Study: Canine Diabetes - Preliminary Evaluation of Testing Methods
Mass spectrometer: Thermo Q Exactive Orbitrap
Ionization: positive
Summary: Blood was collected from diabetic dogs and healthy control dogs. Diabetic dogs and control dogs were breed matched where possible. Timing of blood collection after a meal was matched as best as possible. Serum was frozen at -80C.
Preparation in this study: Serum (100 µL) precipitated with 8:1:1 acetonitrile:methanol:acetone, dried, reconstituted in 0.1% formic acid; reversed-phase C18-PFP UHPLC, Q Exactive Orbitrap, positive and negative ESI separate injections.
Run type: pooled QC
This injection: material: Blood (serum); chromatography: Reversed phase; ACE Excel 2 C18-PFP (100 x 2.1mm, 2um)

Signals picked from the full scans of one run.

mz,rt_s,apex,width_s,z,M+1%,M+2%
926.2683,944,1.9e5,26,-,-,-
114.5181,944,1.3e5,1,-,-,-
70.9910,944,2.0e5,3,-,-,-
235.2048,944,1.1e5,4,-,-,-
128.1180,945,1.7e5,1,-,-,-
126.1026,945,1.4e5,2,-,-,-
103.0864,945,2.9e5,2,-,-,-
113.0704,945,2.4e5,1,-,-,-
87.0916,945,1.3e5,2,-,-,-
81.5204,945,3.0e5,2,-,-,-
89.0081,945,4.7e5,2,-,-,-
924.2689,946,2.4e5,25,1,93,-
70.9909,946,1.8e5,1,-,-,-
140.0817,946,1.2e5,1,-,-,-
89.0081,947,4.6e5,4,-,-,-
70.9909,947,1.6e5,1,-,-,-
270.2782,947,3.1e5,3,1,22,-
81.5204,947,3.0e5,2,-,-,-
128.1181,947,2.4e5,1,-,-,-
452.2391,947,3.7e5,72,-,-,-
436.2302,947,3.3e5,96,-,-,-
85.0760,948,6.7e5,1,-,-,-
111.0535,948,2.2e5,2,-,-,-
367.1879,948,2.2e5,3,1,22,39
113.0704,948,2.2e5,1,-,-,-
128.1182,948,1.5e5,1,-,-,-
140.0816,948,1.2e5,2,-,-,-
427.2444,948,4.5e5,3,1,30,-
405.2624,948,2.8e5,3,1,26,-
70.9909,948,1.8e5,2,-,-,-
109.1014,948,1.1e5,3,-,-,-
127.1115,949,4.8e5,3,-,-,-
422.2889,949,4.2e5,3,1,27,-
149.0227,949,1.2e5,7,-,-,-
92.0063,949,1.3e5,7,-,-,-
89.5066,950,8.3e5,1,-,-,-
89.0081,951,4.4e5,3,-,-,-
92.5031,951,3.4e5,2,-,-,-
121.0152,951,1.1e5,6,-,-,-
85.0760,951,6.0e5,1,-,-,-
103.0863,951,1.3e5,2,-,-,-
93.5030,952,1.2e5,8,-,-,-
89.5066,952,8.3e5,1,-,-,-
113.0704,952,2.8e5,1,-,-,-
128.1180,952,2.5e5,1,-,-,-
126.1026,952,1.8e5,1,-,-,-
112.0481,952,1.4e5,51,-,-,-
140.0817,952,1.2e5,1,-,-,-
128.0819,952,1.2e5,1,-,-,-
112.0865,952,1.1e5,1,-,-,-
163.0975,952,1.1e5,10,-,-,-
81.5204,952,3.0e5,2,-,-,-
70.9910,953,1.9e5,5,-,-,-
89.5066,954,8.2e5,2,-,-,-
89.0081,954,4.8e5,1,-,-,-
113.0705,954,2.7e5,1,-,-,-
91.0084,954,3.7e5,3,-,-,-
89.0081,955,4.7e5,1,-,-,-
99.0552,956,4.1e5,3,-,-,-
113.0704,956,3.3e5,2,-,-,-
81.0447,956,2.5e5,3,-,-,-
103.0864,956,2.1e5,1,-,-,-
89.5065,956,8.1e5,2,-,-,-
92.5031,956,3.0e5,1,-,-,-
70.9909,956,1.9e5,2,-,-,-
101.5086,956,1.7e5,94,-,-,-
89.0080,956,4.3e5,1,-,-,-
100.0138,956,1.9e5,89,-,-,-
207.0172,956,1.1e5,123,-,-,-
91.0083,957,3.6e5,2,-,-,-
92.5031,957,3.3e5,1,-,-,-
256.2991,957,1.5e5,7,-,-,-
89.0081,958,4.5e5,3,-,-,-
81.5204,958,3.2e5,7,-,-,-
112.0503,958,1.4e5,15,-,-,-
110.9894,958,3.4e5,9,-,-,-
91.0083,959,3.6e5,2,-,-,-
114.5180,959,1.2e5,6,-,-,-
89.5066,960,8.1e5,2,-,-,-
110.0714,960,6.4e5,2,-,-,-
113.0704,960,5.2e5,1,-,-,-
89.0080,960,4.3e5,1,-,-,-
128.1180,960,3.7e5,1,-,-,-
103.0864,960,3.5e5,2,-,-,-
126.1025,960,2.7e5,1,-,-,-
140.0816,960,2.5e5,1,-,-,-
122.0710,960,2.2e5,2,-,-,-
128.0818,960,1.8e5,1,-,-,-
112.0865,960,1.3e5,1,-,-,-
163.0975,960,1.2e5,3,-,-,-
258.9106,960,1.2e5,115,-,-,-
256.9151,961,2.9e5,154,-,-,-
81.5204,961,2.9e5,4,-,-,-
89.0080,961,4.2e5,1,-,-,-
113.0704,961,4.0e5,1,-,-,-
92.5031,961,3.1e5,6,-,-,-
140.0816,961,1.7e5,1,-,-,-
98.0711,961,1.2e5,3,-,-,-
315.2520,962,6.9e5,3,1,21,-
337.2338,962,3.3e5,3,1,23,-
332.2781,962,1.4e5,4,-,-,-
89.5066,962,7.2e5,1,-,-,-
89.5065,963,7.7e5,1,-,-,-
84.0574,963,1.0e5,1,-,-,-
113.0704,963,4.0e5,1,-,-,-
128.1180,963,3.7e5,1,-,-,-
140.0816,963,2.4e5,1,-,-,-
123.0798,963,1.2e5,2,-,-,-
110.9891,963,3.3e5,5,-,-,-
92.0061,963,1.4e5,1,-,-,-
102.0657,963,1.1e5,5,-,-,-
70.9910,963,2.0e5,4,-,-,-
85.0760,964,9.1e5,2,-,-,-
255.6446,964,4.4e5,3,2,27,-
114.5180,964,1.0e5,13,-,-,-
70.9910,964,1.9e5,3,-,-,-
256.6422,964,1.6e5,4,2,34,-
331.2831,964,2.1e5,3,-,-,-
92.0062,964,1.2e5,3,-,-,-
284.9100,965,3.2e5,204,-,-,-
255.2310,965,1.1e5,4,-,-,-
103.0501,965,3.0e5,311,-,-,-
235.1313,965,2.1e5,3,2,27,-
282.2782,966,2.8e5,3,1,21,-
389.2675,966,1.8e5,3,1,34,-
429.2601,966,1.6e5,2,1,31,-
453.2419,967,1.2e5,29,1,29,-
89.0081,967,4.6e5,6,-,-,-
128.1182,967,2.8e5,2,-,-,-
128.0818,967,1.5e5,3,-,-,-
112.0865,967,1.1e5,4,-,-,-
101.0345,967,1.1e5,2,-,-,-
89.5066,967,8.2e5,5,-,-,-
103.0864,967,4.2e5,1,-,-,-
92.5031,967,3.6e5,6,-,-,-
110.9892,967,3.3e5,7,-,-,-
87.0916,967,1.4e5,3,-,-,-
111.9862,967,1.3e5,16,-,-,-
112.0503,968,1.3e5,5,-,-,-
91.0082,968,3.7e5,2,-,-,-
127.1115,968,4.6e5,3,-,-,-
103.0863,968,1.7e5,1,-,-,-
70.9909,969,2.2e5,2,-,-,-
427.2446,969,2.1e5,3,1,26,-
422.2888,969,1.6e5,3,1,25,-
111.9878,969,1.2e5,2,-,-,-
84.0575,969,1.0e5,5,-,-,-
78.9987,969,1.2e5,20,-,-,-
92.5032,970,3.0e5,1,-,-,-
89.5066,970,8.3e5,3,-,-,-
93.5030,970,1.0e5,14,-,-,-
91.0083,970,4.0e5,2,-,-,-
103.0864,971,2.2e5,1,-,-,-
126.1025,971,2.0e5,1,-,-,-
128.0818,971,1.5e5,1,-,-,-
140.0816,971,1.5e5,1,-,-,-
81.5204,971,3.1e5,7,-,-,-
92.0061,971,1.2e5,3,-,-,-
89.5066,971,7.9e5,3,-,-,-
84.0575,971,1.1e5,2,-,-,-
110.8967,972,1.1e5,1,-,-,-
111.1424,972,1.2e5,3,-,-,-
81.5204,973,2.9e5,1,-,-,-
110.9888,974,3.2e5,10,-,-,-
113.0704,974,3.3e5,1,-,-,-
140.0817,974,1.8e5,2,-,-,-
89.5066,975,8.1e5,2,-,-,-
85.0760,975,6.6e5,1,-,-,-
113.5181,975,4.2e5,13,-,-,-
89.0081,975,3.9e5,1,-,-,-
81.5204,975,3.3e5,7,-,-,-
92.0063,975,1.5e5,6,-,-,-
89.5065,976,7.7e5,1,-,-,-
89.0081,976,4.1e5,2,-,-,-
70.9909,976,1.8e5,2,-,-,-
85.0760,976,6.0e5,1,-,-,-
103.0864,976,1.5e5,2,-,-,-
109.0225,977,5.3e5,7,-,-,-
114.5179,977,1.0e5,2,-,-,-
92.5031,977,3.5e5,13,-,-,-
100.0110,978,1.6e5,110,-,-,-
140.0817,978,1.2e5,2,-,-,-
112.0864,978,1.1e5,1,-,-,-
91.0084,979,3.9e5,11,-,-,-
70.9910,979,1.9e5,3,-,-,-
110.9891,979,3.5e5,20,-,-,-
89.5066,979,8.2e5,2,-,-,-
111.0532,979,2.7e5,3,-,-,-
126.1025,979,1.4e5,1,-,-,-
84.0575,980,1.1e5,2,-,-,-
89.5066,980,8.1e5,2,-,-,-
292.1564,980,1.1e5,12,-,-,-
70.9910,980,1.8e5,2,-,-,-
467.3156,980,3.7e5,22,1,28,10
445.3336,981,2.5e5,22,-,-,-
114.5181,981,1.2e5,6,-,-,-
92.0062,981,1.1e5,2,-,-,-
92.0062,982,1.2e5,1,-,-,-
111.1423,982,1.1e5,4,-,-,-
113.0704,982,4.7e5,1,-,-,-
89.0081,982,4.0e5,2,-,-,-
128.1180,982,3.3e5,2,-,-,-
103.0864,982,2.9e5,2,-,-,-
81.5204,982,2.8e5,2,-,-,-
126.1025,982,2.4e5,1,-,-,-
140.0817,982,2.1e5,1,-,-,-
70.9910,982,1.9e5,2,-,-,-
128.0818,982,1.5e5,2,-,-,-
112.0865,982,1.2e5,2,-,-,-
142.0974,982,1.1e5,2,-,-,-
89.5066,983,8.2e5,2,-,-,-
87.0916,983,1.4e5,2,-,-,-
70.9910,984,1.7e5,1,-,-,-
92.0061,984,1.3e5,9,-,-,-
89.5066,984,7.9e5,1,-,-,-
91.0083,984,3.7e5,2,-,-,-
427.2445,985,1.2e5,5,-,-,-
89.0081,985,4.0e5,2,-,-,-
81.5204,985,3.0e5,3,-,-,-
70.9910,985,2.4e5,2,-,-,-
367.3349,985,2.3e5,119,-,-,-
89.5066,986,7.9e5,2,-,-,-
113.0704,986,3.4e5,1,-,-,-
128.1180,986,2.4e5,2,-,-,-
81.0447,986,2.3e5,5,-,-,-
103.0864,986,2.3e5,2,-,-,-
87.0553,986,1.9e5,1,-,-,-
126.1026,986,1.7e5,3,-,-,-
140.0816,986,1.1e5,1,-,-,-
128.0818,986,1.1e5,1,-,-,-
89.5066,987,7.7e5,1,-,-,-
91.0084,987,3.8e5,5,-,-,-
113.0704,987,2.2e5,1,-,-,-
160.9825,987,2.0e5,158,2,21,-
81.5204,987,2.8e5,1,-,-,-
89.0081,987,4.2e5,3,-,-,-
89.5065,988,7.3e5,1,-,-,-
111.0537,988,1.5e5,3,-,-,-
89.5066,989,8.1e5,1,-,-,-
81.5204,989,2.7e5,1,-,-,-
112.0503,989,1.3e5,12,-,-,-
85.0760,989,2.4e5,1,-,-,-
70.9910,989,1.8e5,1,-,-,-
85.0760,990,7.7e5,1,-,-,-
89.0081,990,3.8e5,4,-,-,-
81.5203,991,3.0e5,2,-,-,-
128.1180,992,2.1e5,2,-,-,-
126.1025,992,1.5e5,1,-,-,-
81.5204,992,2.8e5,3,-,-,-
70.9910,992,2.1e5,10,-,-,-
103.0863,992,1.4e5,5,-,-,-
91.0084,993,4.0e5,5,-,-,-
92.5031,993,3.4e5,5,-,-,-
113.0704,993,2.5e5,2,-,-,-
89.5066,993,8.3e5,5,-,-,-
85.0760,994,5.6e5,1,-,-,-
110.9909,994,2.8e5,2,-,-,-
89.5066,995,8.4e5,1,-,-,-
211.1322,995,2.1e5,95,-,-,-
90.5043,995,4.7e5,216,-,-,-
85.0760,995,1.2e5,1,-,-,-
111.9856,995,1.2e5,5,-,-,-
92.0063,995,1.4e5,6,-,-,-
89.0081,996,3.6e5,2,-,-,-
93.5030,996,1.1e5,3,-,-,-
89.5066,996,8.7e5,2,-,-,-
140.9954,996,3.1e5,205,-,-,-
81.5204,996,3.1e5,2,-,-,-
111.0508,997,3.5e5,104,-,-,-
92.0062,997,1.2e5,1,-,-,-
89.0081,997,4.2e5,4,-,-,-
85.0759,997,4.1e5,1,-,-,-
92.5031,997,3.1e5,1,-,-,-
111.1422,997,1.0e5,1,-,-,-
413.2651,997,4.7e5,5,1,29,-
91.0082,997,3.9e5,1,-,-,-
295.2259,998,1.4e5,114,-,-,-
279.1582,998,1.3e5,8,-,-,-
371.3571,998,1.1e5,90,-,-,-
285.6446,998,3.0e5,6,-,-,-
286.6424,998,1.3e5,4,-,-,-
149.0227,998,2.8e5,6,-,-,-
89.5066,998,8.5e5,1,-,-,-
370.3538,999,6.2e5,120,-,-,-
358.3668,999,4.5e5,6,-,-,-
286.1464,999,1.1e5,6,-,-,-
139.9876,999,7.7e5,242,-,-,-
81.5204,999,3.2e5,5,-,-,-
93.5030,999,1.0e5,4,-,-,-
113.5182,1000,4.4e5,33,-,-,-
91.0084,1000,4.2e5,4,-,-,-
92.0063,1000,1.5e5,4,-,-,-
111.9858,1000,1.3e5,3,-,-,-
84.0575,1000,1.3e5,6,-,-,-
359.3702,1000,1.1e5,5,-,-,-
131.4933,1000,1.1e5,2,-,-,-
89.0081,1001,4.1e5,1,-,-,-
92.5031,1001,3.5e5,3,-,-,-
70.9909,1001,2.0e5,3,-,-,-
633.1485,1001,8.6e5,3,1,53,48
445.1189,1001,1.1e5,4,-,-,-
223.0625,1002,2.3e5,3,1,20,-
371.0997,1002,2.0e5,3,-,-,-
593.1568,1002,1.9e5,3,1,53,35
84.0575,1002,1.3e5,2,-,-,-
92.5031,1002,3.0e5,2,-,-,-
111.1423,1002,1.3e5,1,-,-,-
92.0059,1002,1.2e5,1,-,-,-
131.5734,1003,1.1e5,7,-,-,-
89.0081,1004,4.0e5,2,-,-,-
92.0064,1004,1.3e5,6,-,-,-
109.0225,1004,6.5e5,40,-,-,-
91.0083,1004,3.9e5,2,-,-,-
81.5204,1004,3.4e5,4,-,-,-
70.9910,1004,2.1e5,9,-,-,-
92.5031,1004,2.9e5,1,-,-,-
131.4936,1005,1.2e5,2,-,-,-
84.0575,1005,1.2e5,3,-,-,-
81.5203,1005,3.3e5,2,-,-,-
74.0600,1006,3.9e5,32,-,-,-
122.0270,1006,1.3e5,107,-,-,-
226.1794,1006,1.0e5,3,-,-,-
81.0447,1006,2.5e5,2,-,-,-
89.5065,1007,8.9e5,3,-,-,-
89.0081,1007,3.2e5,1,-,-,-
758.2202,1007,1.3e5,33,-,-,-
759.2203,1007,1.1e5,28,-,-,-
143.9583,1008,3.2e5,121,-,-,-
81.0447,1008,2.4e5,1,-,-,-
84.0575,1008,1.4e5,1,-,-,-
721.5741,1008,1.2e5,43,1,44,-
227.0154,1008,2.1e5,23,-,-,-
91.0083,1009,3.9e5,2,-,-,-
110.9897,1009,3.6e5,5,-,-,-
325.9363,1009,1.8e5,36,-,-,-
230.1391,1009,1.6e5,29,-,-,-
183.0095,1009,1.4e5,31,-,-,-
111.9869,1009,1.4e5,8,-,-,-
131.4942,1009,1.3e5,6,-,-,-
81.5203,1009,3.4e5,3,-,-,-
141.9830,1009,3.1e5,221,-,-,-
177.1130,1009,1.5e5,34,-,-,-
162.9065,1009,1.5e5,110,-,-,-
89.0080,1009,3.5e5,3,-,-,-
174.9564,1010,1.9e5,110,-,-,-
102.0658,1010,1.7e5,9,-,-,-
142.9911,1010,1.3e5,120,-,-,-
112.0491,1010,1.3e5,5,-,-,-
248.1698,1010,2.6e5,30,-,-,-
92.0064,1010,1.3e5,6,-,-,-
134.5294,1010,5.2e5,26,-,-,-
130.5332,1010,2.4e5,18,-,-,-
81.5204,1011,3.0e5,2,-,-,-
84.0575,1011,1.6e5,4,-,-,-
111.0509,1011,3.2e5,8,-,-,-
131.5734,1011,1.3e5,5,-,-,-
134.0317,1011,2.1e5,26,-,-,-
147.9833,1011,1.4e5,25,-,-,-
144.1130,1011,1.1e5,18,-,-,-
91.0083,1012,4.2e5,3,-,-,-
89.0080,1012,3.5e5,2,-,-,-
145.9536,1012,1.3e5,122,-,-,-
111.0661,1012,1.5e5,14,-,-,-
145.9851,1012,3.3e5,26,-,-,-
123.0488,1012,1.3e5,14,1,14,-
81.5203,1013,3.4e5,2,-,-,-
106.0455,1013,2.0e5,16,-,-,-
89.5066,1013,8.4e5,6,-,-,-
89.0080,1013,3.4e5,3,-,-,-
110.9888,1013,3.2e5,2,-,-,-
84.0575,1013,1.7e5,1,-,-,-
131.4935,1013,1.4e5,3,-,-,-
111.9859,1013,1.2e5,3,-,-,-
330.2027,1013,1.2e5,27,-,-,-
143.0812,1013,3.7e5,121,1,6,-
224.0109,1013,1.3e5,20,-,-,-
926.2670,1013,1.2e5,18,-,-,-
91.0083,1013,3.4e5,2,-,-,-
190.9777,1013,1.2e5,31,-,-,-
83.0400,1013,1.0e5,2,-,-,-
924.2687,1013,1.2e5,25,-,-,-
92.5031,1014,2.9e5,3,-,-,-
70.9909,1014,2.0e5,2,-,-,-
100.0757,1014,1.2e5,24,-,-,-
212.1177,1014,1.1e5,25,-,-,-
152.0463,1014,2.0e5,15,-,-,-
84.0575,1014,1.6e5,2,-,-,-
215.9827,1014,4.0e5,26,-,-,-
612.1815,1014,2.5e5,22,-,-,-
353.2179,1014,1.4e5,21,-,-,-
182.0221,1014,2.4e5,26,-,-,-
122.0963,1014,1.9e5,25,-,-,-
121.0509,1014,1.5e5,30,-,-,-
102.0742,1015,5.2e5,22,-,-,-
81.0447,1015,3.2e5,9,-,-,-
123.0914,1015,3.2e5,30,-,-,-
94.0650,1015,1.6e5,25,-,-,-
125.0820,1015,5.8e5,126,-,-,-
108.0808,1015,1.5e5,16,-,-,-
131.5731,1015,1.3e5,4,-,-,-
